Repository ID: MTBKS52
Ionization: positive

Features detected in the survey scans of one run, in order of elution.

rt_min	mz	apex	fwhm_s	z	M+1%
14.23	490.443	2.0e1	5	-	-
14.24	568.564	2.0e1	3	-	-
14.25	608.616	2.5e1	6	-	-
14.25	582.591	2.3e1	4	-	-
14.25	165.993	1.4e1	4	-	-
14.26	114.016	1.5e1	7	-	-
14.26	498.481	9.9e0	3	-	-
14.26	558.533	9.1e0	5	-	-
14.27	100.014	2.0e1	14	-	-
14.27	672.438	1.5e1	7	-	-
14.27	534.514	2.6e1	6	-	-
14.27	188.979	1.3e1	7	-	-
14.28	141.960	4.1e1	6	-	-
14.29	110.020	4.5e1	10	-	-
14.29	142.990	2.1e1	4	-	-
14.30	602.561	2.0e1	4	-	-
14.30	115.968	8.9e0	4	-	-
14.32	186.987	9.9e1	7	-	-
14.32	498.515	2.1e1	3	-	-
14.32	603.530	1.1e1	5	-	-
14.33	565.536	1.1e1	5	-	-
14.34	139.991	5.6e1	5	-	-
14.34	554.528	1.6e1	4	-	-
14.34	113.964	1.5e1	5	-	-
14.34	662.653	1.3e1	6	-	-
14.36	632.616	2.3e1	4	-	-
14.37	111.523	7.1e1	8	-	-
14.37	664.667	1.7e1	5	-	-
14.38	494.486	4.1e1	6	-	-
14.38	137.972	9.9e0	3	-	-
14.38	143.961	6.7e1	5	-	-
14.38	492.447	3.2e1	5	-	-
14.43	466.437	3.6e1	3	-	-
14.43	567.591	2.0e1	3	-	-
14.43	491.484	9.7e0	4	-	-
14.44	243.887	3.5e1	5	-	-
14.44	694.707	1.0e1	4	-	-
14.44	367.185	8.1e0	4	-	-
14.45	659.592	8.1e0	4	-	-
14.46	143.965	7.0e1	6	-	-
14.46	622.628	3.5e1	9	-	-
14.47	110.022	4.4e1	12	-	-
14.47	593.533	9.0e0	4	-	-
14.47	652.570	5.3e0	4	-	-
14.48	654.582	1.6e1	7	-	-
14.48	483.493	1.3e1	5	-	-
14.48	497.489	1.3e1	8	-	-
14.48	383.221	9.7e0	4	-	-
14.48	158.971	2.8e1	7	-	-
14.49	140.996	5.0e1	7	-	-
14.49	562.544	2.8e1	8	-	-
14.49	660.624	1.4e1	5	-	-
14.49	509.493	1.4e1	4	-	-
14.49	114.017	1.0e1	5	-	-
14.50	141.954	2.8e1	8	-	-
14.50	140.959	1.1e1	4	-	-
14.51	509.476	2.4e1	4	-	-
14.51	593.607	1.8e1	4	-	-
14.51	188.991	1.7e1	5	-	-
14.52	520.482	4.6e1	4	-	-
14.52	532.483	3.6e1	4	-	-
14.53	186.986	9.2e1	5	-	-
14.53	141.006	3.6e1	6	-	-
14.53	632.628	2.6e1	5	-	-
14.53	605.575	2.3e1	4	-	-
14.53	666.656	1.2e1	5	-	-
14.54	482.460	3.3e1	4	-	-
14.54	582.590	2.9e1	4	-	-
14.54	553.534	2.2e1	4	-	-
14.54	670.650	1.7e1	4	-	-
14.55	508.489	4.6e1	5	-	-
14.56	564.566	4.1e1	10	-	-
14.56	684.639	1.1e1	7	-	-
14.57	518.474	3.0e1	6	-	-
14.57	498.470	2.8e1	4	-	-
14.58	490.452	3.2e1	4	-	-
14.58	562.514	3.2e1	4	-	-
14.58	632.617	2.7e1	4	-	-
14.58	114.020	1.8e1	5	-	-
14.59	143.965	7.4e1	5	-	-
14.59	645.636	1.5e1	5	-	-
14.59	654.570	1.0e1	3	-	-
14.59	285.910	8.1e0	5	-	-
14.59	592.561	3.2e1	5	-	-
14.59	650.611	1.5e1	3	-	-
14.59	612.646	1.2e1	4	-	-
14.62	506.479	4.8e1	4	-	-
14.62	590.551	4.0e1	6	-	-
14.63	560.525	3.4e1	4	-	-
14.63	531.444	1.7e1	5	-	-
14.63	686.674	1.5e1	5	-	-
14.64	482.485	4.6e1	4	-	-
14.64	484.525	2.2e1	6	-	-
14.64	528.560	1.1e1	4	-	-
14.65	101.074	5.6e1	6	-	-
14.65	618.584	3.2e1	4	-	-
14.65	546.507	4.1e1	3	-	-
14.65	646.619	3.5e1	6	-	-
14.65	115.970	1.4e1	6	-	-
14.66	186.981	8.4e1	4	-	-
14.66	143.959	5.5e1	4	-	-
14.67	550.538	4.6e1	5	-	-
14.67	552.545	4.3e1	4	-	-
14.68	110.021	4.8e1	13	-	-
14.68	621.596	2.1e1	5	-	-
14.68	306.893	1.2e1	4	-	-
14.69	579.591	2.7e1	5	-	-
14.70	658.648	2.5e1	7	-	-
14.70	576.550	4.8e1	9	-	-
14.70	480.435	4.2e1	6	-	-
14.70	518.484	4.1e1	5	-	-
14.70	554.548	3.6e1	6	-	-
14.70	563.554	2.8e1	4	-	-
14.70	144.989	2.5e1	4	-	-
14.70	487.364	2.2e1	4	-	-
14.70	476.431	2.0e1	4	-	-
14.71	480.447	4.9e1	7	-	-
14.71	602.566	4.1e1	4	-	-
14.72	634.613	4.2e1	8	-	-
14.72	153.956	1.0e1	4	-	-
14.73	620.617	5.1e1	6	-	-
14.74	630.607	2.8e1	4	-	-
14.75	596.610	3.1e1	4	-	-
14.75	591.599	1.9e1	2	-	-
14.75	100.010	1.6e1	6	-	-
14.76	508.490	6.5e1	2	-	-
14.76	578.549	6.2e1	6	-	-
14.76	492.464	4.8e1	6	-	-
14.76	143.967	8.3e1	5	-	-
14.76	530.482	3.1e1	10	-	-
14.76	600.552	2.3e1	4	-	-
14.77	619.599	2.5e1	5	-	-
14.77	714.712	1.6e1	3	-	-
14.78	140.997	6.5e1	14	-	-
14.78	524.549	5.2e1	6	-	-
14.78	610.618	4.1e1	4	-	-
14.79	496.492	5.5e1	4	-	-
14.79	678.700	1.9e1	4	-	-
14.79	700.670	1.4e1	5	-	-
14.80	143.958	6.7e1	4	-	-
14.80	101.076	5.3e1	7	-	-
14.80	622.622	5.1e1	6	-	-
14.80	674.659	2.3e1	5	-	-
14.81	494.471	6.4e1	5	-	-
14.81	520.489	5.9e1	8	-	-
14.81	636.649	5.1e1	5	-	-
14.81	568.569	4.0e1	4	-	-
14.81	553.561	3.2e1	3	-	-
14.81	659.645	2.0e1	5	-	-
14.82	111.522	8.8e1	9	-	-
14.82	144.982	2.8e1	3	-	-
14.82	469.444	1.7e1	4	-	-
14.83	590.564	6.1e1	6	-	-
14.83	512.516	4.9e1	4	-	-
14.83	551.598	1.7e1	4	-	-
14.85	186.980	7.3e1	3	-	-
14.85	578.569	6.2e1	6	-	-
14.85	468.457	5.8e1	8	-	-
14.85	545.514	1.6e1	3	-	-
14.86	456.448	2.1e1	4	-	-
14.87	516.456	2.5e1	4	-	-
14.87	548.522	7.7e1	6	-	-
14.87	563.528	3.0e1	3	-	-
14.87	628.574	2.6e1	3	-	-
14.88	645.610	2.2e1	5	-	-
14.88	716.739	1.6e1	3	-	-
14.90	606.598	6.9e1	6	-	-
14.90	454.430	2.7e1	3	-	-
14.91	101.072	6.9e1	3	-	-
14.91	141.001	6.9e1	8	-	-
14.91	574.536	6.2e1	4	-	-
14.91	612.646	1.9e1	6	-	-
14.91	471.479	1.4e1	4	-	-
14.91	426.416	9.1e0	5	-	-
14.92	143.967	9.1e1	6	-	-
14.92	496.498	7.5e1	7	-	-
14.92	680.704	3.0e1	4	-	-
14.92	516.440	2.3e1	4	-	-
14.93	100.016	3.2e1	4	-	-
14.93	399.292	1.3e1	4	-	-
14.94	522.499	9.4e1	9	-	-
14.94	580.561	5.0e1	5	-	-
14.94	661.618	2.7e1	3	-	-
14.95	508.489	9.0e1	7	-	-
14.95	498.507	5.8e1	5	-	-
14.95	646.629	5.1e1	6	-	-
14.96	547.502	3.3e1	5	-	-
14.97	650.679	4.1e1	5	-	-
14.98	518.454	6.0e1	3	-	-
14.98	582.603	5.1e1	5	-	-
14.98	466.443	3.4e1	4	-	-
14.98	140.956	1.5e1	6	-	-
14.99	139.989	9.5e1	8	-	-
14.99	534.514	9.1e1	4	-	-
14.99	468.455	4.4e1	6	-	-
14.99	616.559	3.9e1	4	-	-
14.99	589.536	2.2e1	5	-	-
15.00	494.481	8.0e1	4	-	-
15.00	101.072	7.3e1	5	-	-
15.00	632.626	6.0e1	5	-	-
15.00	100.011	3.4e1	5	-	-
15.01	183.970	3.8e1	12	-	-
15.01	101.510	2.5e1	4	-	-
15.01	601.565	1.8e1	4	-	-
15.02	438.412	1.9e1	4	-	-
15.04	566.573	8.9e1	3	-	-
15.04	482.476	7.5e1	16	-	-
15.04	544.493	4.3e1	6	-	-
15.04	625.716	1.5e1	5	-	-
15.05	142.992	3.9e1	8	-	-
15.05	603.599	2.9e1	7	-	-
15.06	100.015	5.2e1	3	-	-
15.06	563.538	5.0e1	12	-	-
15.06	478.441	3.2e1	5	-	-
15.06	282.918	1.7e1	5	-	-
15.07	564.556	1.0e2	7	-	-
15.07	140.998	9.4e1	4	-	-
15.07	672.649	4.1e1	4	-	-
15.07	146.985	3.7e1	10	-	-
15.08	671.624	2.1e1	5	-	-
15.08	436.400	1.7e1	4	-	-
15.09	560.514	7.7e1	5	-	-
15.09	101.515	3.3e1	4	-	-
15.09	137.971	1.4e1	3	-	-
15.09	101.071	8.8e1	3	-	-
15.09	617.565	3.6e1	8	-	-
15.09	530.460	3.4e1	5	-	-
15.10	506.473	7.9e1	11	-	-
15.10	456.456	3.5e1	5	-	-
15.10	527.541	3.3e1	7	-	-
15.11	562.538	9.4e1	10	-	-
15.11	565.571	5.3e1	4	-	-
15.11	660.650	5.3e1	3	1	68
15.12	648.658	5.8e1	5	-	-
15.12	113.968	2.5e1	3	-	-
15.13	596.612	7.4e1	5	-	-
15.13	468.454	4.6e1	4	-	-
15.13	313.904	3.9e1	6	-	-
15.14	141.000	9.3e1	5	-	-
15.14	610.632	7.2e1	8	-	-
15.14	618.604	6.6e1	5	-	-
15.14	523.511	5.3e1	3	-	-
15.14	466.419	3.6e1	3	-	-
15.14	158.965	2.7e1	5	-	-
15.14	618.593	7.0e1	4	-	-
15.14	708.721	2.8e1	5	-	-
15.15	521.500	4.8e1	8	-	-
15.16	616.567	5.6e1	7	-	-
15.16	694.706	2.2e1	5	-	-
15.16	181.937	1.3e1	3	-	-
15.17	114.020	4.3e1	7	-	-
15.17	115.971	3.1e1	11	-	-
15.18	540.548	8.9e1	4	-	-
15.18	145.953	5.1e1	4	-	-
15.18	528.569	3.6e1	4	-	-
15.18	154.972	3.3e1	4	-	-
15.18	464.419	2.6e1	5	-	-
15.19	526.540	9.0e1	7	-	-
15.19	494.471	8.3e1	9	-	-
15.19	549.536	6.0e1	3	-	-
15.19	535.502	4.5e1	4	-	-
15.19	573.503	3.0e1	6	-	-
15.19	111.279	2.3e1	20	-	-
15.19	147.955	1.3e1	3	-	-
15.20	551.542	6.3e1	5	-	-
15.20	101.008	2.9e1	13	-	-
15.20	705.679	2.0e1	5	-	-
15.20	733.730	1.4e1	5	-	-
15.20	110.021	1.0e2	52	-	-
15.20	606.606	9.9e1	4	-	-
15.20	574.527	8.5e1	5	-	-
15.20	560.516	8.4e1	4	-	-
15.20	101.511	4.4e1	9	-	-
15.21	572.524	5.4e1	4	-	-
15.21	103.960	2.6e1	5	-	-
15.22	614.566	5.9e1	4	-	-
15.22	559.493	4.0e1	4	-	-
15.23	618.600	8.1e1	3	-	-
15.23	624.630	6.2e1	7	-	-
15.23	674.656	5.9e1	10	-	-
15.23	146.983	4.4e1	3	-	-
15.23	454.460	3.6e1	3	-	-
15.24	608.609	1.0e2	9	-	-
15.25	100.015	6.1e1	20	-	-
15.25	530.483	4.8e1	4	-	-
15.25	568.584	1.0e2	4	-	-
15.25	563.537	7.4e1	8	-	-
15.25	113.969	2.5e1	6	-	-
15.25	113.518	1.9e1	4	-	-
15.25	603.392	1.9e1	5	-	-
15.26	602.570	1.0e2	6	-	-
15.26	498.505	6.9e1	9	-	-
15.26	704.691	3.1e1	8	-	-
15.26	557.552	2.7e1	5	-	-
15.27	634.636	1.0e2	10	-	-
15.27	546.510	9.6e1	6	-	-
15.27	507.446	2.3e1	4	-	-
15.27	657.699	1.7e1	4	-	-
15.28	648.647	8.2e1	10	-	-
15.28	610.635	7.4e1	5	-	-
15.28	615.560	4.3e1	5	-	-
15.28	478.441	3.6e1	4	-	-
15.29	603.574	4.8e1	4	-	-
15.30	560.525	1.0e2	7	-	-
15.30	140.996	1.0e2	6	-	-
15.30	637.657	6.0e1	5	-	-
15.30	183.961	2.5e1	10	-	-
15.31	650.671	8.6e1	3	-	-
15.31	625.645	3.8e1	4	-	-
15.31	466.449	3.0e1	3	-	-
15.31	687.688	2.3e1	4	-	-
15.31	721.712	1.7e1	3	-	-
15.31	371.113	7.5e1	4	-	-
15.31	102.089	1.9e1	6	-	-
15.32	575.110	5.7e1	4	-	-
15.33	636.654	9.3e1	4	-	-
15.34	526.547	1.0e2	5	-	-
15.34	506.474	8.4e1	4	-	-
15.34	662.651	7.2e1	5	-	-
15.34	521.491	5.2e1	5	-	-
15.34	185.992	2.2e1	4	-	-
15.36	577.538	6.1e1	4	-	-
15.36	468.454	4.4e1	8	-	-
15.36	680.715	4.4e1	3	-	-
15.36	584.483	2.9e1	3	-	-
15.36	154.968	2.1e1	6	-	-
15.37	632.619	9.8e1	8	-	-
15.37	693.706	2.9e1	4	-	-
15.38	144.988	8.7e1	8	-	-
15.38	525.512	5.5e1	4	-	-
15.38	146.985	3.6e1	4	-	-
15.39	572.529	7.9e1	7	-	-
15.39	660.656	6.9e1	7	-	-
15.39	145.962	5.9e1	10	-	-
15.39	495.476	4.3e1	10	-	-
15.39	313.907	2.5e1	5	-	-
15.40	512.525	9.7e1	10	-	-
15.40	145.957	4.6e1	5	-	-
15.40	703.663	2.9e1	5	-	-
15.41	523.505	5.8e1	5	-	-
15.41	712.700	2.7e1	4	-	-
15.42	582.600	1.0e2	11	-	-
15.42	101.510	4.1e1	7	-	-
15.42	600.560	7.3e1	3	-	-
15.42	598.497	2.9e1	7	-	-
15.43	579.556	6.3e1	6	-	-
15.43	456.465	3.2e1	5	-	-
15.44	630.598	8.7e1	6	-	-
15.45	518.471	5.4e1	4	-	-
15.45	583.611	4.4e1	4	-	-
15.45	114.023	3.2e1	5	-	-
15.46	616.579	1.0e2	4	-	-
15.46	140.996	7.9e1	10	-	-
15.46	325.267	2.3e1	5	-	-
15.47	720.734	2.8e1	5	-	-
15.47	672.664	4.9e1	3	-	-
15.48	642.601	5.4e1	4	-	-
15.48	615.560	4.6e1	7	-	-
15.48	704.678	3.6e1	6	-	-
15.49	101.510	3.1e1	3	-	-
15.50	113.019	9.5e1	25	-	-
15.50	600.545	7.5e1	5	-	-
15.51	551.550	8.9e1	4	-	-
15.51	672.652	7.0e1	9	-	-
15.51	100.014	4.8e1	19	-	-
15.51	500.513	3.1e1	5	-	-
15.51	103.959	2.1e1	6	-	-
15.51	115.967	1.9e1	9	-	-
15.52	614.582	7.6e1	8	-	-
15.53	660.647	9.2e1	3	-	-
15.53	605.594	7.4e1	4	-	-
15.53	736.678	2.1e1	3	-	-
15.53	532.498	9.8e1	7	-	-
15.53	144.984	8.8e1	9	-	-
15.54	141.958	6.7e1	5	-	-
15.54	561.524	5.7e1	4	-	-
15.54	513.526	4.3e1	7	-	-
15.54	784.577	1.7e1	3	-	-
15.55	553.561	8.9e1	5	-	-
15.55	628.578	6.6e1	3	-	-
15.55	717.742	2.2e1	4	-	-
15.56	686.668	5.9e1	10	-	-
15.56	183.965	1.8e1	3	-	-
15.57	644.610	8.3e1	7	-	-
15.57	688.678	6.6e1	7	-	-
15.57	663.639	4.9e1	7	-	-
15.58	482.472	7.5e1	5	-	-
15.58	678.693	7.2e1	6	-	-
15.58	487.375	2.4e1	5	-	-
15.58	681.621	2.3e1	4	-	-
15.59	660.660	8.6e1	3	-	-
15.59	652.664	8.1e1	5	-	-
15.59	617.581	5.8e1	4	-	-
15.60	642.621	6.1e1	4	-	-
15.60	670.641	4.4e1	3	-	-
15.60	657.609	2.9e1	6	-	-
15.61	520.498	9.9e1	5	-	-
15.61	546.511	9.2e1	8	-	-
15.61	583.617	5.1e1	3	-	-
15.61	470.467	4.3e1	5	-	-
